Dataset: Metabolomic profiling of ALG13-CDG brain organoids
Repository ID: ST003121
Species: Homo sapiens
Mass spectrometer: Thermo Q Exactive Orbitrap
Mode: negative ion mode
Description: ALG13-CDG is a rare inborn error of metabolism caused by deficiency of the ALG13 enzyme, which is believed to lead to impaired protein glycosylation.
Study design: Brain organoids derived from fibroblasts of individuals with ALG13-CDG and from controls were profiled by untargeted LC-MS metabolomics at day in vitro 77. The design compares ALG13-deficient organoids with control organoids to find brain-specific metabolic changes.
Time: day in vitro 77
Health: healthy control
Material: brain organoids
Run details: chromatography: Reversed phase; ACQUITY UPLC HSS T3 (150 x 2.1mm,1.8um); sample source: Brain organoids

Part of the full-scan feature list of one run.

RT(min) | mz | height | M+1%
34.65 | 209.004 | 3.1e6 | -
34.65 | 509.022 | 9.4e5 | 13
34.65 | 387.025 | 1.7e7 | 10
34.65 | 469.029 | 8.7e6 | -
34.65 | 291.007 | 4.9e6 | 8
34.65 | 373.010 | 3.7e6 | 10
34.65 | 551.032 | 3.4e6 | 16
34.65 | 455.013 | 1.9e6 | 15
34.65 | 567.028 | 1.5e6 | 15
34.65 | 649.030 | 1.1e6 | 20
34.65 | 537.017 | 1.0e6 | -
34.65 | 415.057 | 9.5e5 | 13
34.65 | 619.020 | 7.0e5 | 14
34.65 | 497.061 | 5.6e5 | 25
34.66 | 715.037 | 1.1e6 | -
34.67 | 119.035 | 3.0e6 | -
34.68 | 306.026 | 2.9e6 | 16
34.69 | 470.033 | 1.1e6 | 26
34.71 | 87.045 | 1.1e7 | -
34.72 | 633.035 | 1.7e6 | -
34.76 | 119.035 | 2.8e6 | -
34.84 | 87.045 | 1.0e7 | -
34.86 | 119.035 | 2.7e6 | -
34.88 | 141.020 | 9.1e5 | -
34.92 | 87.045 | 1.0e7 | -
34.93 | 447.035 | 7.2e5 | 20
34.94 | 202.029 | 7.3e5 | -
34.95 | 365.031 | 1.2e6 | 13
34.96 | 299.005 | 8.4e5 | -
34.97 | 283.028 | 3.2e6 | 9
34.98 | 115.921 | 1.6e7 | -
34.98 | 201.025 | 1.1e7 | 12
34.98 | 158.939 | 5.1e6 | -
34.98 | 187.010 | 8.4e5 | 15
35.00 | 428.000 | 6.9e5 | 14
35.00 | 141.020 | 6.0e5 | -
35.00 | 399.979 | 5.8e5 | -
35.01 | 299.005 | 1.5e6 | -
35.01 | 156.991 | 1.4e6 | -
35.03 | 115.921 | 1.1e7 | -
35.04 | 381.009 | 5.5e5 | -
35.07 | 345.996 | 9.2e5 | 10
35.07 | 396.981 | 7.2e5 | -
35.10 | 303.986 | 1.0e6 | 7
35.13 | 299.005 | 2.3e6 | 9
35.17 | 235.999 | 3.5e6 | -
35.17 | 314.978 | 3.2e6 | -
35.18 | 261.998 | 7.2e5 | 9
35.19 | 264.997 | 8.2e5 | -
35.22 | 263.993 | 1.2e7 | -
35.22 | 230.980 | 2.0e6 | 7
35.22 | 233.976 | 7.0e5 | 20
35.23 | 249.978 | 8.1e6 | 6
35.23 | 221.983 | 7.1e6 | 6
35.23 | 207.967 | 3.9e6 | 5
35.23 | 231.978 | 1.2e6 | -
35.23 | 189.957 | 6.8e5 | -
35.23 | 239.949 | 6.8e5 | -
35.23 | 331.980 | 5.7e5 | -
35.24 | 115.921 | 5.4e6 | -
35.25 | 103.920 | 8.1e5 | -
35.30 | 119.035 | 3.3e6 | -
35.30 | 291.988 | 2.5e6 | 10
35.30 | 218.960 | 1.7e6 | -
35.30 | 202.987 | 1.4e6 | 7
35.30 | 235.963 | 1.2e6 | 8
35.30 | 221.958 | 1.0e6 | -
35.30 | 390.964 | 7.9e5 | -
35.30 | 174.970 | 5.5e5 | -
35.31 | 158.939 | 4.5e6 | -
35.32 | 116.929 | 3.3e6 | -
35.33 | 87.045 | 7.3e6 | -
35.37 | 119.035 | 2.9e6 | -
35.37 | 221.958 | 9.4e5 | -
35.49 | 158.939 | 5.5e6 | -
35.53 | 115.921 | 9.4e6 | -
35.54 | 87.045 | 5.9e6 | -
35.54 | 119.035 | 3.1e6 | -
35.56 | 87.045 | 5.5e6 | -
35.59 | 158.939 | 6.3e6 | -
35.59 | 130.944 | 4.6e6 | -
35.60 | 87.045 | 5.5e6 | -
35.60 | 119.035 | 3.1e6 | -
35.63 | 115.921 | 1.0e7 | -
35.64 | 116.929 | 5.0e6 | -
35.70 | 130.944 | 4.7e6 | -
35.76 | 119.035 | 3.1e6 | -
35.79 | 116.929 | 6.0e6 | -
35.80 | 115.921 | 1.2e7 | -
35.85 | 119.035 | 3.2e6 | -
35.86 | 130.944 | 4.9e6 | -
35.93 | 87.045 | 5.2e6 | -
35.94 | 235.979 | 6.5e5 | -
35.99 | 87.045 | 5.0e6 | -
35.99 | 130.944 | 4.6e6 | -
36.02 | 87.045 | 4.9e6 | -
36.03 | 116.929 | 6.7e6 | -
36.03 | 119.035 | 3.6e6 | -
36.06 | 115.921 | 1.0e7 | -
36.07 | 87.045 | 4.9e6 | -
36.10 | 235.979 | 6.6e5 | -
36.14 | 130.944 | 4.3e6 | 1
36.18 | 116.929 | 6.7e6 | -
36.20 | 130.944 | 4.3e6 | -
36.23 | 87.045 | 4.7e6 | -
36.23 | 158.939 | 4.6e6 | -
36.24 | 130.944 | 4.2e6 | -
36.24 | 221.958 | 2.1e6 | -
36.25 | 119.035 | 3.7e6 | -
36.35 | 119.035 | 2.9e6 | -
36.38 | 116.929 | 6.5e6 | -
36.38 | 130.944 | 4.1e6 | -
36.40 | 87.045 | 4.2e6 | -
36.46 | 119.035 | 3.6e6 | -
36.53 | 116.929 | 6.5e6 | -
36.57 | 116.929 | 7.5e6 | -
36.60 | 119.035 | 3.5e6 | -
36.67 | 141.017 | 1.5e7 | -
36.72 | 116.929 | 6.6e6 | -
36.74 | 130.944 | 3.6e6 | -
36.75 | 116.929 | 7.3e6 | -
36.78 | 119.035 | 3.1e6 | -
36.81 | 221.958 | 2.3e6 | -
36.83 | 116.929 | 7.5e6 | -
36.84 | 141.017 | 1.5e7 | -
36.87 | 119.035 | 3.5e6 | -
